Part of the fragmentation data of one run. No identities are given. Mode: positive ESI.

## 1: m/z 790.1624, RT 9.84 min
{"moz": [95.0826, 135.1112, 184.0729, 186.0908, 189.1589, 207.1781, 209.1942, 237.2204, 311.2536, 313.2683, 343.3195, 367.2799, 491.3934, 493.4174, 493.4479, 517.4198, 518.4283, 519.4379, 547.4730, 549.4847, 573.4798, 573.5051, 577.5276, 605.5378, 605.5568, 772.7481, 788.1689],
 "int": [1, 1, 14, 3, 3, 2, 3, 4, 7, 4, 2, 3, 2, 2, 1, 8, 1, 100, 88, 31, 3, 1, 3, 12, 18, 3, 2]}

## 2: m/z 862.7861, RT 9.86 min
{"moz": [59.0628, 88.1132, 313.2706, 545.4622, 547.4707, 548.4781, 549.4851, 563.4656, 575.5021, 577.5170, 589.4795, 603.5323, 605.5488, 802.6895, 845.7184, 862.7776],
 "int": [1, 26, 1, 1, 2, 3, 2, 1, 4, 23, 1, 5, 12, 1, 2, 100]}

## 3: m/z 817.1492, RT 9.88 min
{"moz": [184.0751, 311.2541, 337.2821, 339.2867, 517.4209, 518.4234, 519.4418, 520.4507, 521.4600, 543.4365, 545.4559, 546.4375, 546.4660, 547.4735, 548.4720, 549.4921, 551.5028, 573.4866, 574.4859, 575.5004, 576.5105, 577.5071, 577.5246, 578.5183, 763.7679, 798.7682, 799.6902, 799.8034],
 "int": [6, 4, 4, 5, 22, 7, 34, 12, 14, 15, 59, 6, 11, 72, 6, 17, 4, 65, 15, 100, 25, 7, 5, 7, 9, 9, 6, 6]}

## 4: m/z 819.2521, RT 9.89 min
{"moz": [121.1013, 135.1165, 191.1788, 209.1891, 219.2104, 237.2211, 265.2522, 311.2581, 312.2612, 339.2894, 519.4402, 520.4442, 521.4559, 522.4595, 545.4561, 546.4600, 547.4703, 548.4734, 549.4891, 550.4902, 573.4877, 574.4910, 575.5015, 576.5059, 601.5187, 801.6979, 802.7004, 817.1166],
 "int": [2, 2, 1, 1, 2, 5, 1, 6, 1, 4, 36, 15, 12, 5, 11, 5, 100, 49, 3, 2, 7, 3, 74, 34, 2, 7, 6, 1]}

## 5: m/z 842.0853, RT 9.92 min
{"moz": [203.1799, 269.2264, 283.2213, 285.2192, 287.2386, 311.2628, 313.2770, 521.4559, 523.4705, 523.4952, 543.4357, 545.4547, 547.4825, 548.4915, 549.4843, 569.4554, 571.4698, 573.4860, 575.4969, 575.5113, 575.5344, 577.5285, 597.4871, 599.5012, 601.5195, 603.5283, 823.7928, 825.6920],
 "int": [7, 13, 9, 7, 9, 6, 18, 100, 23, 5, 9, 10, 22, 6, 48, 58, 55, 36, 10, 18, 6, 31, 12, 82, 26, 5, 6, 37]}

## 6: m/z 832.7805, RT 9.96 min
{"moz": [135.1162, 219.2091, 237.2210, 251.2356, 263.2365, 311.2578, 533.4562, 535.4718, 545.4568, 547.4709, 559.4710, 559.7065, 561.4862, 563.5010, 573.4874, 575.5027, 589.5180, 601.5189, 797.7005, 814.7995, 815.7135, 830.0768],
 "int": [1, 1, 3, 2, 1, 3, 26, 25, 3, 70, 2, 1, 100, 2, 27, 25, 8, 6, 2, 1, 15, 3]}

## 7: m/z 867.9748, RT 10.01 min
{"moz": [88.1126, 89.1153, 285.2238, 311.2604, 495.4426, 521.4587, 523.4715, 547.4741, 548.4873, 549.4859, 551.4946, 552.4931, 563.7819, 564.8032, 575.5143, 577.5194, 578.5260, 579.5339, 580.5352, 594.5172, 595.4587, 595.4869, 596.4911, 597.4897, 625.5109, 799.6646, 850.7487, 851.7291],
 "int": [50, 15, 15, 11, 12, 41, 43, 54, 17, 100, 14, 10, 10, 16, 12, 31, 25, 10, 12, 16, 9, 19, 9, 35, 12, 11, 10, 32]}

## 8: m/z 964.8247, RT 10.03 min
{"moz": [88.1132, 413.1829, 547.4769, 547.4989, 549.4677, 549.4911, 549.5063, 563.5035, 576.4933, 577.5230, 604.5419, 605.5349, 647.5844, 673.5946, 673.6261, 675.6112, 701.6606, 729.6813, 884.8943, 904.6885, 904.7225, 929.8420, 929.8878, 947.6283, 947.6671, 947.8235, 947.8500, 947.8765],
 "int": [38, 9, 19, 14, 14, 39, 10, 14, 14, 54, 11, 22, 23, 27, 11, 19, 12, 8, 13, 31, 18, 14, 50, 9, 100, 14, 20, 14]}

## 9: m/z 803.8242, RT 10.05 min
{"moz": [237.2218, 239.2358, 311.2588, 313.2739, 473.4355, 521.4545, 547.4716, 549.4878, 551.5016, 575.5039, 577.5176, 749.7927, 767.7988, 785.6946, 785.8069, 803.8171],
 "int": [2, 1, 1, 2, 2, 7, 56, 100, 2, 7, 2, 4, 14, 4, 20, 24]}

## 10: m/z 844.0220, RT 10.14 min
{"moz": [184.0694, 237.2202, 263.2309, 311.2487, 523.4892, 545.4589, 547.4670, 548.4686, 549.4777, 549.5092, 571.4567, 571.4837, 572.4669, 573.4852, 575.5054, 576.5035, 577.5328, 599.5031, 601.5167, 601.5445, 603.5422, 790.7586, 790.8089, 808.7983, 825.8077, 826.8079, 827.7078, 827.7519],
 "int": [6, 4, 4, 4, 7, 11, 47, 10, 13, 6, 5, 4, 14, 100, 25, 4, 3, 6, 6, 8, 10, 4, 8, 13, 7, 5, 10, 6]}

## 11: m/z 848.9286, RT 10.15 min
{"moz": [237.2215, 238.2246, 263.2368, 264.2402, 265.2508, 311.2584, 312.2618, 313.2697, 340.2938, 547.4719, 548.4747, 549.4784, 550.4900, 551.4935, 573.4879, 574.4908, 575.4966, 576.5046, 577.5079, 578.5187, 579.5215, 602.5220, 603.5302, 604.5387, 605.5413, 813.7229, 831.7350, 846.0571],
 "int": [3, 2, 2, 2, 2, 2, 2, 2, 2, 27, 62, 67, 44, 43, 17, 51, 76, 92, 100, 3, 3, 3, 8, 17, 23, 4, 31, 4]}

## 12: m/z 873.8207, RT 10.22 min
{"moz": [237.2208, 261.2212, 262.2244, 263.2369, 264.2402, 265.2520, 311.2577, 337.2740, 339.2892, 340.2924, 550.4906, 571.4723, 572.4755, 573.4855, 574.4888, 575.5002, 576.5037, 577.5177, 578.5199, 599.5026, 600.5056, 601.5168, 602.5197, 603.5358, 604.5353, 838.7378, 856.7457, 870.9896],
 "int": [3, 6, 3, 9, 4, 5, 4, 3, 6, 4, 4, 4, 8, 75, 100, 71, 93, 27, 40, 39, 60, 69, 96, 6, 15, 17, 93, 9]}

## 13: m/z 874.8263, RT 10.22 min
{"moz": [261.2215, 262.2248, 263.2364, 264.2408, 265.2512, 313.2719, 339.2885, 340.2931, 550.4909, 572.4755, 573.4875, 574.4910, 575.4957, 576.5056, 577.5109, 578.5226, 579.5251, 599.5044, 600.5078, 601.5146, 602.5222, 603.5253, 604.5375, 605.5416, 839.7419, 856.7452, 857.7525, 871.9849],
 "int": [3, 3, 6, 4, 3, 3, 4, 3, 2, 4, 41, 83, 100, 79, 90, 24, 25, 11, 37, 71, 76, 86, 6, 8, 13, 3, 82, 7]}

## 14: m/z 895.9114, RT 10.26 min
{"moz": [88.1124, 89.1153, 90.1204, 549.4823, 551.5046, 574.4915, 575.4908, 575.5093, 576.5135, 577.5254, 595.4579, 596.4727, 606.5649, 623.5043, 624.5300, 827.6951, 877.7937, 878.7648],
 "int": [100, 29, 5, 6, 6, 7, 7, 10, 8, 4, 4, 6, 5, 9, 6, 16, 5, 9]}

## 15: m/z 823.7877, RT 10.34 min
{"moz": [237.2200, 239.2361, 521.4579, 522.4601, 523.4724, 524.4763, 549.4875, 550.4908, 551.5033, 552.5065, 577.5179, 578.5225, 580.5364, 806.7345, 821.1378],
 "int": [1, 2, 2, 3, 3, 6, 67, 100, 30, 55, 5, 11, 1, 2, 2]}

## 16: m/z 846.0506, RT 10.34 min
{"moz": [95.0850, 184.0756, 237.2234, 245.2209, 311.2576, 339.2883, 547.4689, 548.4710, 548.4911, 548.5056, 549.4670, 549.4908, 550.4927, 572.4762, 573.4877, 573.7044, 574.4893, 575.5021, 577.5193, 601.5084, 602.5235, 603.5256, 603.5351, 603.5516, 603.5620, 828.7351, 829.7214],
 "int": [1, 1, 4, 1, 5, 2, 53, 14, 3, 5, 3, 9, 6, 2, 32, 2, 28, 100, 4, 2, 5, 3, 4, 1, 3, 6, 6]}

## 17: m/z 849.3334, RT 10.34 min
{"moz": [135.1167, 237.2210, 239.2374, 265.2530, 311.2568, 313.2745, 339.2885, 547.4718, 548.4756, 549.4859, 550.4895, 551.5026, 552.5066, 575.5017, 576.5055, 577.5164, 578.5202, 603.5349, 604.5378, 605.5491, 606.5526, 831.7427, 832.7479, 847.0574],
 "int": [1, 2, 2, 3, 1, 2, 1, 13, 9, 79, 43, 13, 9, 100, 54, 91, 50, 3, 2, 2, 1, 3, 6, 2]}

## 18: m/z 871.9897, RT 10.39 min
{"moz": [184.0701, 265.2514, 269.2226, 287.2370, 359.3704, 387.4019, 405.4026, 423.4239, 549.4816, 550.4911, 551.5036, 571.4745, 572.4804, 573.4866, 574.4880, 575.5054, 576.5176, 577.5225, 598.4967, 599.5056, 600.5056, 601.5192, 603.5369, 784.6058, 836.7643, 854.7504, 855.7382, 855.7946],
 "int": [9, 4, 5, 6, 6, 5, 6, 6, 14, 32, 34, 11, 5, 100, 30, 83, 20, 15, 10, 32, 23, 91, 9, 7, 5, 31, 18, 5]}

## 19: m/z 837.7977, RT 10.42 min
{"moz": [535.4708, 536.4742, 537.4875, 538.4909, 549.4872, 550.4910, 551.5020, 552.5059, 563.5031, 564.5070, 565.5184, 566.5222, 577.5195, 578.5222, 591.5341, 592.5355, 606.5524, 820.7516, 835.1015],
 "int": [4, 8, 17, 31, 27, 50, 5, 10, 51, 100, 21, 42, 19, 43, 2, 5, 1, 3, 2]}

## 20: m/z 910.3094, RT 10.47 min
{"moz": [102.1273, 580.5456, 581.5510, 603.5366, 604.8236, 605.8081, 605.8442, 606.8494, 607.8453, 608.8592, 609.8432, 609.8653, 609.9003, 610.8766, 611.8776, 612.8771, 623.4854, 623.5110, 627.4971, 627.5289, 627.5621, 628.5317, 779.7636, 780.7413, 828.7281, 892.7886, 905.7580, 910.2977],
 "int": [3, 1, 1, 3, 2, 1, 17, 15, 16, 17, 4, 7, 1, 8, 3, 6, 1, 1, 1, 1, 2, 2, 1, 1, 5, 1, 18, 100]}

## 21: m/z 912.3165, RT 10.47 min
{"moz": [287.2373, 339.2901, 355.3280, 591.5365, 593.5461, 603.5336, 605.5547, 606.8495, 607.8537, 608.8582, 609.8679, 610.8711, 611.5124, 611.8819, 612.8693, 612.8947, 613.5156, 613.8904, 625.5208, 627.5286, 639.5113, 641.5447, 830.7365, 895.7608, 895.7902, 909.4015, 909.9075, 912.3140],
 "int": [2, 2, 1, 16, 1, 1, 1, 1, 16, 17, 14, 13, 1, 10, 2, 4, 3, 3, 4, 1, 1, 1, 1, 1, 3, 2, 1, 100]}

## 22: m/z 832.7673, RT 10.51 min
{"moz": [533.4896, 535.5057, 537.5460, 545.4578, 547.4720, 549.4831, 550.4948, 559.5068, 561.4637, 561.5219, 563.5442, 573.4885, 574.4886, 575.5019, 576.5044, 578.5145, 589.5574, 603.5253, 647.5276, 815.7446, 832.7711],
 "int": [6, 89, 1, 3, 11, 2, 1, 1, 1, 89, 3, 17, 1, 5, 2, 2, 16, 1, 1, 26, 100]}

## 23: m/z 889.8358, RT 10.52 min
{"moz": [265.2503, 339.2917, 573.4846, 574.4890, 575.5071, 576.5046, 587.5049, 588.5042, 589.5181, 590.5226, 591.5330, 592.5389, 601.5169, 602.5211, 603.5331, 604.5385, 616.5347, 617.5474, 618.5542, 854.7718, 872.7739],
 "int": [2, 2, 2, 3, 7, 13, 3, 4, 53, 100, 10, 19, 6, 16, 28, 60, 3, 5, 14, 2, 11]}

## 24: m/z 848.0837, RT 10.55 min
{"moz": [237.2222, 265.2499, 547.4720, 548.4772, 549.4867, 550.4943, 551.5063, 573.4894, 574.4915, 575.5031, 576.5073, 577.5182, 603.5283, 604.5333, 604.5553, 830.7321, 831.7326, 831.7718],
 "int": [2, 2, 25, 47, 41, 9, 5, 6, 12, 90, 100, 43, 2, 3, 2, 8, 1, 1]}

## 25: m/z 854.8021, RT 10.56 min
{"moz": [550.4917, 551.4945, 552.5013, 553.5029, 554.5106, 555.5148, 577.5197, 578.5199, 579.5255, 580.5294, 581.5319, 582.5451, 583.5439, 837.7665, 854.7984],
 "int": [1, 4, 8, 12, 10, 6, 1, 9, 23, 33, 24, 3, 2, 1, 100]}

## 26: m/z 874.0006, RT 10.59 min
{"moz": [184.0719, 397.3991, 573.4891, 574.4889, 575.5042, 576.5054, 577.5222, 578.5328, 599.4905, 600.4907, 600.5154, 601.5190, 602.5219, 603.5291, 856.7425],
 "int": [3, 2, 31, 64, 100, 62, 14, 3, 2, 3, 6, 43, 68, 38, 20]}

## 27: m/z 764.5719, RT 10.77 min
{"moz": [83.0848, 88.1143, 102.1279, 184.0693, 186.0737, 186.0844, 237.2222, 465.3678, 491.4078, 493.4002, 493.4260, 519.4285, 519.4471, 521.4302, 521.4498, 547.4768, 549.4730, 575.4938, 579.5323, 607.4097, 623.5056, 663.4587, 687.7010, 729.7419, 747.7447, 747.7838],
 "int": [3, 3, 39, 13, 6, 2, 4, 12, 2, 12, 60, 17, 24, 18, 44, 43, 9, 4, 100, 5, 11, 7, 10, 12, 5, 19]}

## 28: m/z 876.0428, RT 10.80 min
{"moz": [265.2516, 339.2911, 574.4919, 575.5012, 576.5049, 577.5172, 578.5190, 579.5251, 601.5194, 602.5183, 603.5327, 604.5359, 605.5524, 858.7626, 873.0042],
 "int": [2, 1, 3, 53, 100, 22, 15, 1, 6, 19, 33, 53, 4, 11, 1]}

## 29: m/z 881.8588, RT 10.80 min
{"moz": [549.4866, 550.4891, 551.4922, 552.4949, 577.5159, 578.5216, 579.5253, 580.5314, 581.5409, 582.5439, 605.5468, 606.5538, 607.5571, 608.5601, 609.5718, 610.5743, 635.5951, 636.5912, 864.7921, 879.0196],
 "int": [3, 16, 26, 16, 11, 51, 97, 91, 56, 41, 10, 49, 100, 92, 26, 22, 2, 2, 4, 5]}

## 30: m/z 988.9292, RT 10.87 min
{"moz": [88.1124, 102.1280, 988.9183],
 "int": [2, 11, 100]}

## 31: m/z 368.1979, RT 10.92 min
{"moz": [88.1130, 89.1159, 90.1210, 101.0609, 102.1285, 131.0859, 159.1174, 161.1329, 199.9625, 323.3129, 351.2623],
 "int": [100, 44, 8, 1, 3, 1, 2, 1, 4, 5, 3]}

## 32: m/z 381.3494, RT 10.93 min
{"moz": [60.0820, 61.0878, 67.0550, 81.0676, 102.1279, 103.1318, 105.0699, 117.0689, 131.0864, 145.0997, 147.1186, 149.0266, 150.0267, 157.0953, 159.1177, 173.1352, 175.1470, 199.1496, 255.2049, 283.2501, 297.2621, 363.3273, 381.3523],
 "int": [3, 1, 1, 1, 100, 41, 2, 1, 2, 4, 2, 2, 2, 1, 5, 1, 1, 2, 1, 2, 1, 2, 44]}

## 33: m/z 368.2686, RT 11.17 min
{"moz": [88.0767, 88.1128, 89.1154, 90.1188, 101.0594, 102.1253, 145.1014, 146.1011, 160.1166, 199.9676, 323.3085, 323.3280, 326.1691, 351.2342, 368.2676],
 "int": [1, 100, 54, 4, 1, 2, 2, 1, 5, 3, 4, 1, 2, 2, 43]}

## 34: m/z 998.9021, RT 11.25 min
{"moz": [339.3022, 515.3691, 547.4707, 573.4927, 575.4799, 575.5079, 599.5034, 601.5140, 603.5297, 699.6304, 701.6436, 703.6472, 703.6742, 715.6442, 725.6485, 725.6690, 727.6608, 755.6745, 913.8300, 939.8042, 939.8416, 940.8399, 942.8820, 963.9037, 981.8895, 998.9088],
 "int": [1, 1, 1, 4, 1, 1, 2, 6, 1, 9, 9, 2, 1, 1, 1, 1, 8, 1, 1, 1, 1, 13, 1, 1, 4, 100]}

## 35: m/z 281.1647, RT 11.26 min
{"moz": [65.0389, 94.0396, 121.0289, 122.0304, 123.0307, 149.0228, 150.0265, 151.0278, 205.0865, 206.0894, 207.0916, 281.1658],
 "int": [1, 2, 4, 5, 4, 52, 68, 100, 4, 9, 19, 24]}

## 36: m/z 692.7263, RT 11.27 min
{"moz": [135.1125, 219.2138, 227.2052, 237.2223, 255.2317, 281.3267, 301.1417, 302.1431, 413.2669, 414.2349, 414.2685, 414.3163, 421.4774, 421.4934, 551.4893, 577.4990, 577.5260, 657.6674, 675.7175],
 "int": [2, 4, 2, 4, 9, 1, 37, 21, 66, 2, 100, 1, 6, 3, 10, 3, 6, 4, 6]}

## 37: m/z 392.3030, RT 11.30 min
{"moz": [57.0714, 71.0856, 113.1330, 114.1344, 121.0292, 149.0229, 150.0263, 167.0340, 168.0381, 261.1494, 262.1551, 279.1602, 280.1620],
 "int": [2, 3, 3, 2, 1, 100, 51, 14, 7, 1, 3, 5, 9]}

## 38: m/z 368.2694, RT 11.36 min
{"moz": [88.0773, 88.1128, 89.1159, 90.1190, 102.1285, 199.9637, 256.2151, 279.1682, 302.1388, 323.3166, 351.2344, 368.2672],
 "int": [1, 100, 50, 8, 2, 2, 1, 1, 1, 5, 3, 59]}

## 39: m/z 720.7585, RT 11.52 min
{"moz": [135.1155, 139.1128, 149.1303, 157.1211, 163.1481, 167.1448, 183.2098, 185.1505, 199.1691, 211.2388, 213.1812, 219.2095, 237.2202, 247.2411, 255.2319, 265.2526, 283.2628, 295.3378, 309.3577, 379.4366, 421.4738, 449.5068, 579.5293, 605.5352, 605.5695, 685.7143, 703.7292, 720.7567],
 "int": [2, 2, 3, 2, 2, 2, 2, 2, 2, 2, 2, 8, 15, 7, 31, 17, 40, 2, 2, 2, 14, 17, 40, 4, 2, 4, 22, 100]}

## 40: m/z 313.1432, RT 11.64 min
{"moz": [65.0365, 91.0545, 105.0261, 121.0251, 149.0227, 205.0871, 239.0668, 281.2440, 313.1468],
 "int": [2, 92, 4, 4, 100, 42, 17, 17, 72]}

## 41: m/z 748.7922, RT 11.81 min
{"moz": [157.1200, 163.1460, 184.0729, 191.1801, 213.1898, 219.2060, 237.2191, 241.2194, 247.2350, 255.2335, 265.2514, 275.2707, 281.3247, 283.2607, 293.2800, 311.2953, 421.4680, 449.5057, 477.5314, 606.5401, 607.5543, 607.5799, 671.4089, 713.7633, 731.5176, 731.7438, 731.7711, 748.7888],
 "int": [2, 3, 2, 2, 2, 3, 3, 2, 4, 7, 12, 3, 2, 30, 7, 24, 5, 13, 3, 3, 6, 2, 6, 3, 2, 9, 10, 100]}

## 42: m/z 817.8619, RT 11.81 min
{"moz": [135.1148, 184.0703, 517.4254, 519.4485, 520.4268, 520.4512, 545.4622, 545.4811, 546.4391, 546.4663, 546.5024, 547.4722, 549.5072, 573.4781, 574.4857, 575.5033, 576.5045, 576.5297, 632.5665, 730.5502, 759.5451, 781.8509, 782.7173, 799.8136, 799.8659, 800.8666, 800.8840, 817.8724],
 "int": [2, 5, 2, 4, 4, 3, 7, 2, 2, 8, 2, 19, 2, 10, 19, 6, 11, 3, 5, 2, 3, 21, 2, 3, 67, 7, 5, 100]}

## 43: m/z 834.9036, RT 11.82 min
{"moz": [125.1321, 137.1347, 503.5525, 535.4711, 547.4688, 549.4648, 549.4905, 561.4764, 563.4997, 563.5226, 575.4932, 575.5153, 774.8481, 781.8493, 799.8555, 815.2805, 816.8688, 817.7166, 817.8655, 834.8961],
 "int": [1, 1, 1, 2, 2, 1, 1, 3, 5, 3, 2, 2, 2, 17, 100, 1, 2, 2, 60, 77]}

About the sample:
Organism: Aedes albopictus
Material: eggs
Time: 11 days post-oviposition
Treatment: short day photoperiod (8h light:16h dark), diapause
Method: QTOF positive mode
Study: Metabolomics Workbench ST000722 - GNPS - Metabolomics of Diapause in Aedes albopictus
MassIVE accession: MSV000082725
